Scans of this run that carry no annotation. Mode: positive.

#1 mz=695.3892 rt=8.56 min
mz,intensity
86.104,14
97.102,10
128.150,11
243.104,16
282.278,10
294.137,9
299.263,11
328.919,9
368.379,10
371.157,10
401.265,10
431.084,11
494.122,10
551.360,10
551.502,32
552.510,14
693.400,10
695.389,100

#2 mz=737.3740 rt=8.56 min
mz,intensity
108.086,13
133.084,11
176.061,10
185.076,18
313.050,11
323.190,13
379.345,12
409.265,11
409.293,11
534.376,14
577.517,10
600.503,14
679.417,100
680.420,37
682.437,12
684.090,10
687.494,11
697.479,16

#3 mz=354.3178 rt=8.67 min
mz,intensity
103.056,59
117.068,44
141.119,84
172.075,100
175.147,63
184.946,32
186.224,44
265.249,48
284.299,57
342.379,38

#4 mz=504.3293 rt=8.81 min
mz,intensity
162.124,25
190.121,24
200.106,16
208.128,29
209.137,29
216.100,23
218.115,21
236.127,64
252.124,16
254.137,35
272.994,16
332.180,18
392.214,21
444.309,37
445.311,23
457.281,21
502.320,28
504.331,100

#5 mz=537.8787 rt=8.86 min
mz,intensity
57.924,73
89.063,87
91.054,70
117.087,79
144.077,72
166.087,84
177.112,73
185.114,73
195.065,74
239.089,71
277.159,71
278.710,100
283.253,80
299.305,67
356.080,72
435.359,82
523.455,67
535.324,98

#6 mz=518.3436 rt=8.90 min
mz,intensity
93.069,14
103.062,13
133.082,31
133.101,18
144.074,13
166.089,19
177.055,15
177.110,16
188.101,18
242.280,15
268.849,15
326.201,15
399.285,15
479.000,14
515.342,15
515.379,14
516.339,16
518.344,100

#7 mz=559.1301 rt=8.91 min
mz,intensity
117.089,11
119.081,11
184.884,15
185.084,10
254.156,12
301.058,11
306.028,13
343.123,12
356.070,14
371.132,12
372.093,11
395.339,12
415.312,11
424.728,13
446.803,12
490.554,11
557.427,12
559.131,100

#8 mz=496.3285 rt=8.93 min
mz,intensity
139.070,14
219.179,16
225.060,17
236.131,17
283.262,17
287.830,16
291.177,15
297.152,17
299.198,34
326.021,16
335.218,32
337.243,16
351.232,14
373.211,17
376.243,16
385.200,17
425.486,16
496.331,100

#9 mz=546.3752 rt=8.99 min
mz,intensity
132.105,13
148.113,14
149.096,15
189.062,15
269.279,13
275.160,14
288.164,12
304.162,14
305.148,14
388.260,13
434.255,17
435.248,23
437.224,13
489.309,20
543.378,32
543.421,14
544.375,20
546.375,100

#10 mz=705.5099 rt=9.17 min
mz,intensity
89.060,16
166.093,16
195.005,22
241.118,14
270.154,17
294.147,19
359.199,14
373.183,15
395.243,15
510.450,17
511.452,14
518.250,15
551.317,16
565.526,16
628.649,14
663.458,18
703.454,20
705.510,100

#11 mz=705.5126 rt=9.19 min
mz,intensity
185.079,15
195.001,19
206.198,14
227.050,18
251.028,16
291.214,15
295.159,19
302.135,14
381.284,14
481.247,15
495.268,19
551.935,17
552.342,14
607.427,16
663.448,18
701.438,15
703.444,26
705.516,100

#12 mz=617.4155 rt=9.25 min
mz,intensity
67.035,64
135.120,58
158.960,70
219.061,58
223.142,87
238.078,66
251.138,68
274.139,70
293.136,100
306.274,67
332.299,58
394.229,64
401.275,58
485.119,73
553.187,60
557.394,67
560.394,63
615.575,96

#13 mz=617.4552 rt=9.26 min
mz,intensity
105.118,11
119.087,10
140.960,11
143.123,10
269.141,9
286.152,14
311.162,12
355.250,12
374.193,12
377.287,11
517.755,10
532.941,10
557.394,22
558.274,12
558.390,9
560.395,11
565.380,10
617.454,100

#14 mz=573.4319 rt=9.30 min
mz,intensity
88.050,12
118.974,11
123.883,12
219.213,9
277.131,10
282.826,9
291.157,12
296.935,11
318.255,9
385.951,9
413.312,8
415.202,11
455.686,11
462.270,9
502.344,9
533.318,9
570.307,9
573.434,100

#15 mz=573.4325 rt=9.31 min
mz,intensity
101.060,9
176.080,7
177.085,7
215.142,7
227.128,7
236.125,7
242.866,7
257.134,9
275.098,7
298.899,10
301.962,7
324.901,7
350.174,7
415.426,7
418.060,8
462.302,7
505.492,8
573.433,100

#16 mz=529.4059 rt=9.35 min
mz,intensity
95.083,7
135.113,8
139.078,7
167.073,7
184.889,8
185.083,23
193.046,7
202.894,7
211.068,7
283.270,7
284.262,7
413.071,7
417.169,8
427.995,7
465.946,7
481.373,7
527.409,6
529.407,100

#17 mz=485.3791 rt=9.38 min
mz,intensity
165.060,5
190.121,7
196.132,5
227.085,6
243.265,5
249.125,5
257.108,5
306.249,5
317.083,5
317.115,5
372.158,5
388.177,7
445.407,5
460.376,5
469.543,5
482.251,5
482.428,5
485.380,100

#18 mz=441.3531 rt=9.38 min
mz,intensity
95.087,16
161.097,11
173.116,8
193.024,9
197.074,9
198.097,8
227.100,12
270.310,10
272.186,12
317.175,9
320.996,10
357.156,8
371.163,11
399.229,8
421.320,9
438.501,13
439.405,9
441.350,100

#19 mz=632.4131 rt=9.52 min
mz,intensity
105.055,8
210.046,8
211.095,11
223.059,8
244.125,12
251.095,8
253.149,8
266.139,17
277.221,8
280.157,12
281.167,8
293.169,14
308.149,19
401.460,8
570.379,15
572.393,21
630.393,19
632.411,100

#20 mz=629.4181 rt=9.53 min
mz,intensity
201.091,41
219.131,33
248.123,42
266.138,41
297.077,32
299.060,36
300.058,53
308.149,36
340.249,32
355.074,56
357.069,38
364.199,41
371.102,100
385.165,38
456.296,51
568.417,86
569.420,50
627.434,55

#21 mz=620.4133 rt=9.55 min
mz,intensity
115.074,14
144.077,16
166.088,25
176.059,13
190.903,14
210.115,12
211.099,12
275.179,13
284.819,12
324.693,15
358.266,13
380.294,12
551.351,14
558.417,13
617.449,14
617.905,13
618.514,20
620.412,100

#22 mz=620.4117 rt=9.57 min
mz,intensity
89.063,20
115.076,14
124.081,15
157.108,16
177.111,25
186.125,15
188.099,15
210.113,15
222.141,15
243.151,15
341.344,14
378.209,23
427.314,15
463.736,17
472.912,16
617.446,14
618.440,22
620.409,100

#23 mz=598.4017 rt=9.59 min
mz,intensity
108.087,12
124.088,10
133.089,22
144.076,12
146.091,12
188.103,19
202.170,13
210.126,10
228.290,11
253.185,10
291.234,10
333.192,10
351.217,12
385.029,12
541.506,11
595.384,11
596.444,10
598.396,100

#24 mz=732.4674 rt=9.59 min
mz,intensity
108.087,12
164.013,10
184.077,22
260.160,12
306.172,19
307.182,12
325.167,11
592.549,12
672.444,12
673.461,12
687.436,19
687.479,12
688.442,12
728.497,18
729.514,12
730.007,11
730.505,13
732.470,100

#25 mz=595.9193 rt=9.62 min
mz,intensity
113.131,49
133.086,100
144.077,54
166.094,54
177.114,59
183.215,50
188.107,62
210.118,88
221.144,49
232.129,66
293.102,51
310.315,87
327.333,80
356.080,54
359.133,56
419.235,60
587.398,51
593.399,63

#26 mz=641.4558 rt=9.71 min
mz,intensity
216.138,16
234.151,24
235.128,32
242.122,20
262.144,31
263.146,20
278.138,34
280.151,100
281.140,31
282.158,23
298.163,57
302.207,28
477.317,74
478.321,22
532.291,20
584.382,18
586.405,31
641.448,36

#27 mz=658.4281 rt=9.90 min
mz,intensity
87.043,10
106.003,12
204.150,10
227.169,11
261.912,12
330.171,11
340.154,12
361.248,10
369.062,10
429.287,10
486.270,10
591.509,10
595.475,10
599.433,16
655.470,16
655.534,12
656.469,16
658.423,100

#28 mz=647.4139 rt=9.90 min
mz,intensity
92.047,11
117.093,12
179.118,12
235.133,16
237.220,11
255.126,13
260.165,12
263.125,32
281.137,23
303.154,13
413.237,12
417.181,13
475.269,12
476.262,12
587.390,13
588.408,20
645.448,23
647.416,100

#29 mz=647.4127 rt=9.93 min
mz,intensity
133.089,11
137.091,13
146.109,14
169.099,11
193.123,11
200.125,11
219.137,16
235.127,26
263.146,11
281.137,19
299.151,11
311.174,11
475.264,12
486.351,15
587.390,34
589.414,15
645.551,13
647.414,100

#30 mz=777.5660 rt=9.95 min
mz,intensity
56.027,3
112.141,3
117.090,7
147.086,4
157.122,4
175.138,6
175.173,5
186.126,5
261.165,4
265.242,3
344.966,4
363.151,3
373.190,4
501.141,4
642.103,4
665.483,4
773.532,4
777.567,100

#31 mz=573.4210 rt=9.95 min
mz,intensity
202.122,15
226.774,7
247.102,29
248.089,17
266.138,12
331.239,8
332.235,9
349.168,9
359.231,8
360.209,9
373.152,7
460.264,16
461.299,31
462.299,8
512.369,11
571.411,12
571.454,7
573.420,100

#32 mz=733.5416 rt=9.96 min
mz,intensity
89.062,4
117.089,3
133.085,3
177.111,3
184.070,5
195.003,4
205.173,3
313.190,3
371.165,4
371.234,3
481.259,3
481.298,3
591.524,4
667.418,3
685.993,3
730.467,4
731.497,4
733.541,100

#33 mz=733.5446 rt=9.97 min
mz,intensity
133.085,3
158.960,2
178.114,2
184.074,3
184.893,2
184.998,2
204.139,2
238.158,2
314.138,2
341.347,2
494.932,2
576.506,3
591.522,3
594.908,3
669.548,3
671.458,2
712.551,3
733.542,100

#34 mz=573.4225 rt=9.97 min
mz,intensity
133.066,7
167.076,7
193.117,11
195.065,6
220.093,15
247.104,16
248.104,17
295.120,8
331.232,13
360.237,8
377.237,10
461.299,10
462.315,9
465.254,7
512.371,7
512.410,8
571.436,10
573.423,100

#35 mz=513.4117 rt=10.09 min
mz,intensity
109.099,4
133.087,4
200.870,5
256.261,4
257.265,5
274.272,4
283.261,4
284.266,4
385.343,4
434.903,4
455.352,5
457.291,8
461.332,4
465.358,4
470.307,4
471.088,4
511.254,4
513.412,100

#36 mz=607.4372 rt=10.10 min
mz,intensity
148.077,13
188.161,13
276.157,48
280.153,24
304.158,19
321.998,13
322.165,100
323.166,51
324.160,16
354.326,12
357.146,13
434.289,62
435.298,20
494.312,14
571.335,15
605.252,14
605.397,19
607.445,21

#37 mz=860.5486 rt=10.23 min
mz,intensity
102.091,6
118.102,7
133.085,7
159.060,8
264.178,6
292.220,6
360.179,10
380.209,8
422.260,9
434.242,15
685.573,7
775.507,7
800.525,7
856.581,14
857.561,7
858.539,10
859.044,6
860.550,100

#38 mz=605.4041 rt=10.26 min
mz,intensity
177.118,17
191.150,18
225.075,17
244.211,18
322.166,22
355.292,16
400.024,18
420.326,18
421.260,21
433.251,18
479.334,19
493.278,20
495.254,33
522.412,17
602.471,47
603.404,59
603.518,19
605.400,100

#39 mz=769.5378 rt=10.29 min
mz,intensity
175.133,28
184.073,23
196.151,24
278.184,23
317.226,24
319.264,26
332.155,22
334.163,48
335.163,50
352.175,59
389.206,46
390.225,27
406.217,25
421.250,48
477.307,25
607.437,23
712.470,27
769.531,100

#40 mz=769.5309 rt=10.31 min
mz,intensity
186.123,20
201.059,19
226.950,20
287.185,19
304.158,18
313.228,18
314.133,18
332.146,18
334.166,52
352.172,38
362.226,22
408.235,30
422.257,18
430.287,23
500.317,18
541.303,18
766.501,25
769.529,100

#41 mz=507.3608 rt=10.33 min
mz,intensity
103.120,13
109.101,15
118.093,14
150.025,13
165.072,13
176.063,13
297.215,13
301.297,16
321.304,13
333.175,13
371.160,17
393.221,17
395.239,26
439.264,12
443.306,20
504.278,16
505.344,27
507.360,100

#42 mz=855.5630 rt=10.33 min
mz,intensity
157.095,13
195.122,11
203.111,12
260.160,13
288.162,11
389.212,11
415.229,13
421.253,13
423.779,12
435.253,12
437.782,11
508.510,15
560.831,12
689.471,13
851.556,12
852.532,19
853.536,12
855.561,100

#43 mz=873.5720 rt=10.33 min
mz,intensity
86.897,14
87.045,16
186.123,15
331.196,17
342.220,16
370.793,13
383.248,13
387.236,17
391.453,16
414.205,14
493.254,15
510.008,19
671.959,14
791.583,13
793.566,14
813.553,20
843.548,15
873.576,100

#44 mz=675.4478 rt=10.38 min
mz,intensity
131.067,11
157.098,14
157.123,21
177.121,11
206.139,13
235.159,12
270.965,11
273.190,11
307.260,11
344.790,12
345.176,17
351.235,14
460.265,11
590.470,14
608.415,14
661.491,11
673.484,18
675.441,100

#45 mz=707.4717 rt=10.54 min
mz,intensity
99.085,8
175.131,7
242.106,7
244.124,8
298.163,9
312.937,8
429.756,7
516.874,7
547.757,7
624.295,7
646.461,9
663.453,10
664.454,8
704.477,11
704.967,10
705.458,18
705.509,13
707.471,100

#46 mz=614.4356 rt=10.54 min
mz,intensity
179.105,14
203.123,13
215.138,14
260.177,12
275.984,15
353.959,13
399.193,17
428.240,17
438.866,13
467.194,14
502.311,41
503.314,15
554.486,15
598.544,15
611.419,23
612.097,14
612.411,14
614.441,100

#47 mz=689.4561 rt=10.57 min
mz,intensity
87.042,11
109.105,13
176.063,14
195.003,13
250.873,12
251.125,12
265.161,12
439.353,15
523.425,12
551.504,23
616.481,12
685.434,17
686.285,12
686.441,38
687.436,22
687.484,16
687.578,27
689.459,100

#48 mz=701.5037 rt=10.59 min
mz,intensity
99.081,7
157.102,6
233.173,10
291.217,6
322.168,5
376.179,7
414.258,6
459.315,11
462.321,6
477.259,6
487.311,7
488.298,8
589.377,12
590.398,7
698.455,8
698.988,5
699.507,6
701.504,100

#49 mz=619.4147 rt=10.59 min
mz,intensity
132.097,12
133.086,12
157.125,12
162.052,12
211.090,23
227.154,14
240.190,15
250.171,11
294.037,16
339.354,12
507.286,12
540.004,15
559.522,16
560.427,11
560.517,13
582.356,11
617.460,16
619.413,100

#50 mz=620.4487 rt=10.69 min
mz,intensity
132.093,72
194.014,70
227.128,70
286.109,76
340.348,75
348.257,78
371.158,100
378.908,71
380.232,81
506.752,81
539.999,82
559.516,73
559.606,82
565.897,86
573.356,73
587.518,76
617.454,72
618.405,90

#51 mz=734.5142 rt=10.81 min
mz,intensity
117.093,13
157.127,23
181.194,13
193.065,12
305.224,12
309.158,14
316.114,13
318.160,12
348.186,26
394.189,13
445.253,12
536.939,14
602.491,12
622.390,13
717.388,12
725.970,15
731.488,19
734.518,100

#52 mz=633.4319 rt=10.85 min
mz,intensity
90.977,6
206.894,6
216.917,5
221.151,6
297.161,5
315.114,6
405.220,6
409.184,9
464.992,6
467.292,6
521.307,28
522.330,11
523.322,11
534.425,6
588.885,5
631.393,7
631.862,6
633.432,100

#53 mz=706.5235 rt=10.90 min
mz,intensity
115.076,9
324.149,12
436.273,11
437.243,9
482.273,22
483.295,19
484.280,9
504.330,9
549.360,12
576.388,10
594.398,22
595.400,26
702.516,22
702.774,10
703.375,9
703.443,11
703.526,24
706.523,100

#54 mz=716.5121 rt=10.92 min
mz,intensity
177.018,15
195.003,24
195.102,17
280.176,14
295.104,15
305.125,16
335.220,47
349.179,16
358.286,15
360.246,14
391.284,40
403.153,16
420.948,16
445.381,14
515.387,15
577.530,30
649.330,15
716.517,100

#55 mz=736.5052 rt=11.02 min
mz,intensity
113.034,19
117.096,19
150.002,18
193.087,25
195.100,25
209.080,22
221.080,26
239.093,58
240.093,25
257.099,26
376.147,21
391.280,18
622.439,20
624.371,26
673.460,20
733.490,100
734.507,79
736.502,97

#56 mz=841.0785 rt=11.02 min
mz,intensity
87.043,79
117.090,52
186.122,45
200.118,89
203.128,83
214.128,54
229.141,100
233.176,48
261.166,72
287.186,52
287.696,45
288.184,52
313.730,50
316.207,56
475.010,54
838.577,64
838.622,82
841.081,76

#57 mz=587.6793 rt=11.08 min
mz,intensity
117.122,10
118.127,8
158.940,13
163.032,8
175.068,9
195.142,9
233.123,8
293.715,8
295.264,8
299.044,9
302.977,10
314.215,8
335.050,8
371.322,8
447.365,8
519.118,9
585.657,8
587.680,100

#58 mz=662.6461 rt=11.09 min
mz,intensity
121.016,17
191.149,20
197.203,20
203.021,15
206.995,16
232.077,16
249.207,16
264.231,19
279.253,17
283.331,15
295.254,17
371.238,17
480.204,15
539.730,16
550.500,19
551.456,18
575.438,18
662.642,100

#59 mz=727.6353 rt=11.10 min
mz,intensity
102.120,39
107.997,38
177.152,31
243.217,32
272.251,29
294.199,100
312.208,40
353.994,28
361.394,30
392.294,28
424.369,28
474.405,29
519.104,29
681.890,31
685.586,94
686.595,79
725.334,28
725.742,35

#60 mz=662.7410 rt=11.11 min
mz,intensity
91.012,7
99.117,6
108.006,6
176.130,7
308.297,7
321.040,7
352.375,6
392.355,7
401.872,7
420.461,9
438.429,6
493.753,8
497.120,6
510.750,10
532.553,6
550.567,11
551.577,6
662.737,100

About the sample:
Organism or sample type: Pseudomonas aeruginosa
Mass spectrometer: maXis
Preparation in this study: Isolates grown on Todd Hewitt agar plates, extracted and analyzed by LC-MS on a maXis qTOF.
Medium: Todd Hewitt agar
Material: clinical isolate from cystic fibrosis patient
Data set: CF Strains Todd Hewitt Agar
Accession: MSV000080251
